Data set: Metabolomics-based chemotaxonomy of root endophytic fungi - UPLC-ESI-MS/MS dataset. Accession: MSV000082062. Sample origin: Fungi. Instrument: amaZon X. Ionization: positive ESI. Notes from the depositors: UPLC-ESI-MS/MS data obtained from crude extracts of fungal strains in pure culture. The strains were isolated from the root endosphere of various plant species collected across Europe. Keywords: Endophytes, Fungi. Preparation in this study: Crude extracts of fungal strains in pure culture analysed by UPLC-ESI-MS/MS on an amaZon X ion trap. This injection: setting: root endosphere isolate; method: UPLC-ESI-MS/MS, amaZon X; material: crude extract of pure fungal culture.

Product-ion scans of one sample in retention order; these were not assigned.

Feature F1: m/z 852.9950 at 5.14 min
706.444   100
707.381   72
398.207   31
708.439   20
399.187   12
707.576   9
706.665   8
850.580   4
380.153   4

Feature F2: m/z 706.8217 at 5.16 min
560.298   100
398.082   43
561.268   43
399.146   18
562.266   7
398.263   7
380.126   6
381.144   5

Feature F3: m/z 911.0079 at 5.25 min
765.455   100
764.470   86
398.184   53
766.492   47
851.485   33
399.208   28
850.510   27
707.443   25
706.417   21
852.549   14
708.412   8
380.151   7
400.215   5
767.411   4

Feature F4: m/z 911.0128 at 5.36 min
764.461   100
398.128   70
765.353   56
766.467   50
706.373   34
850.398   31
399.170   28
385.109   26
567.982   22
851.605   19
674.032   19
894.656   15
707.377   15
850.567   14

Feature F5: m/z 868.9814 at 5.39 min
706.379   100
850.448   91
722.451   62
724.331   45
398.097   40
707.467   32
537.087   32
613.030   32
538.115   30
481.929   29
723.490   29
377.927   25
836.318   22
561.428   21

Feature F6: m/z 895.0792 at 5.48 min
734.451   100
735.371   78
749.437   69
834.555   69
748.396   55
835.423   38
398.112   31
750.413   27
736.418   19
706.302   12
748.653   12
707.344   12
836.404   12
835.560   12

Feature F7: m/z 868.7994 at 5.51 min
398.105   100
706.326   98
482.976   72
851.403   64
650.684   52
723.196   52
707.371   50
722.462   47
377.971   46
452.084   44
850.268   43
837.578   42
849.328   40
850.475   38

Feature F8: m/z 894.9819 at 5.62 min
748.360   100
683.117   58
398.163   56
877.321   37
706.343   36
464.928   35
734.301   35
820.397   35
771.584   34
380.287   34
655.969   31
735.279   29
781.184   29
616.086   28

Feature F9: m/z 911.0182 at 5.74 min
748.428   100
765.430   89
749.416   88
764.486   83
750.473   36
766.487   34
850.509   34
851.383   24
398.137   18
851.590   13
852.434   11
381.137   11
380.174   10
891.255   10

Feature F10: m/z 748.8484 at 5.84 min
602.337   100
603.403   44
688.374   23
398.193   17
560.343   17
689.426   16
511.022   14
719.209   13
732.365   12
714.222   12
513.440   9
262.929   9
308.803   8
399.115   8

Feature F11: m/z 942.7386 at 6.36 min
796.479   100
797.455   42
414.139   33
567.930   32
539.178   30
925.184   29
925.429   29
683.366   28
798.572   27
682.303   26
546.991   26
701.681   25
842.219   24
584.272   24

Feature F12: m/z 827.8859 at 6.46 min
414.080   100
412.166   14
415.120   13
413.079   9
398.900   6
754.272   6
796.709   5
808.246   4
410.084   4
390.023   4

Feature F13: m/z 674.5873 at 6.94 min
630.312   100
612.354   19
229.960   16
631.252   12
556.274   7
632.273   7
656.314   7
630.929   6
419.991   6
558.272   5
613.196   5

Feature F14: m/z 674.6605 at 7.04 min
630.336   100
445.772   43
554.209   38
420.928   36
419.959   32
463.210   32
657.185   30
576.146   27
471.080   23
613.365   23
459.865   23
656.490   22
454.178   19
631.427   19

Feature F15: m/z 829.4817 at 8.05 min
379.024   100
414.813   74
415.096   73
811.361   40
704.459   37
736.148   31
464.556   31
246.155   30
812.407   29
812.003   29
397.154   28
415.953   28
396.084   27
456.053   26

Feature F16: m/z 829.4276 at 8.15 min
784.412   100
608.121   98
501.084   90
415.119   88
706.022   75
383.689   68
784.007   67
774.524   67
311.115   67
683.648   65
544.178   64
578.991   60
538.085   58
370.991   57

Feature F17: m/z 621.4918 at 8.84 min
561.089   100
562.074   62
603.838   18
562.928   13
604.242   11
603.305   11
560.304   8
296.053   7
352.803   7
483.959   7
340.928   6
466.084   4
320.834   4
377.751   4

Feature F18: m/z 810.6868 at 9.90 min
400.106   100
793.363   65
497.072   24
401.084   18
278.949   16
742.147   16
382.206   16
774.553   13
500.334   13
356.178   13
792.118   13
525.900   12
481.116   12
791.304   12

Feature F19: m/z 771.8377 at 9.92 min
685.325   100
419.017   81
507.023   54
755.417   34
686.334   33
727.375   21
551.138   21
523.022   20
523.932   17
671.272   17
755.650   17
343.147   16
645.237   16
375.084   15

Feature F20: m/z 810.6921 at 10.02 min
498.212   100
480.152   100
794.445   99
793.397   98
750.333   92
731.304   61
571.355   51
481.113   51
400.053   47
774.648   40
792.309   39
655.022   39
793.116   37
393.080   35

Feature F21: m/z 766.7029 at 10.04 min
660.387   100
758.847   70
749.461   70
356.898   51
747.459   51
515.713   49
750.690   48
511.103   46
622.959   42
527.026   38
685.209   37
291.930   36
647.303   35
543.083   32

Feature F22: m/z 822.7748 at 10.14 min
804.362   100
597.178   46
806.201   46
723.912   43
635.209   40
803.386   39
352.127   39
805.241   36
496.023   35
803.087   33
724.276   32
447.179   31
805.743   31
761.386   30

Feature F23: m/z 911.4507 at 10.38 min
467.088   100
468.132   46
465.123   17
425.803   15
742.932   14
830.246   13
830.027   13
605.523   12
466.113   12
894.537   11
827.367   10
866.119   9
627.178   9
397.398   9

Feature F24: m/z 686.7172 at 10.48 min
406.121   100
407.082   49
392.082   32
667.611   32
393.050   29
424.003   26
670.232   22
669.170   17
521.116   17
671.376   16
390.051   14
450.109   14
213.959   12
222.022   11

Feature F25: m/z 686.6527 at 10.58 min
667.506   100
668.558   59
425.023   32
406.223   31
669.500   30
623.524   29
323.054   29
375.179   27
667.844   26
380.178   25
604.326   23
392.959   22
311.022   20
643.241   20

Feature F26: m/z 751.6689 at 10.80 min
588.446   100
514.052   89
625.096   70
423.178   70
717.227   68
711.549   61
735.516   60
449.051   55
571.397   55
709.306   49
273.991   47
473.084   45
729.210   44
453.866   41

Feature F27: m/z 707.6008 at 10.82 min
690.518   100
688.392   86
397.169   85
690.036   73
525.237   66
608.245   66
503.122   60
663.421   60
607.350   57
468.241   57
643.131   57
481.178   56
624.457   53
328.928   51

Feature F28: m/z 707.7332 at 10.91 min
690.460   100
663.398   69
584.367   58
381.071   54
366.928   42
430.897   39
566.272   37
230.179   35
661.303   34
409.209   34
673.397   33
635.272   33
322.897   33
250.959   32

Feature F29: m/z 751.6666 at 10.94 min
380.117   100
709.215   92
732.540   74
668.275   69
692.363   68
711.153   66
466.946   60
631.397   51
732.215   49
666.303   48
512.138   48
679.116   47
720.617   46
710.286   43

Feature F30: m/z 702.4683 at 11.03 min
421.936   100
685.252   73
684.357   72
683.488   71
310.022   67
315.043   55
423.101   49
628.366   48
570.803   48
439.106   46
438.152   45
686.297   43
654.514   42
390.058   42
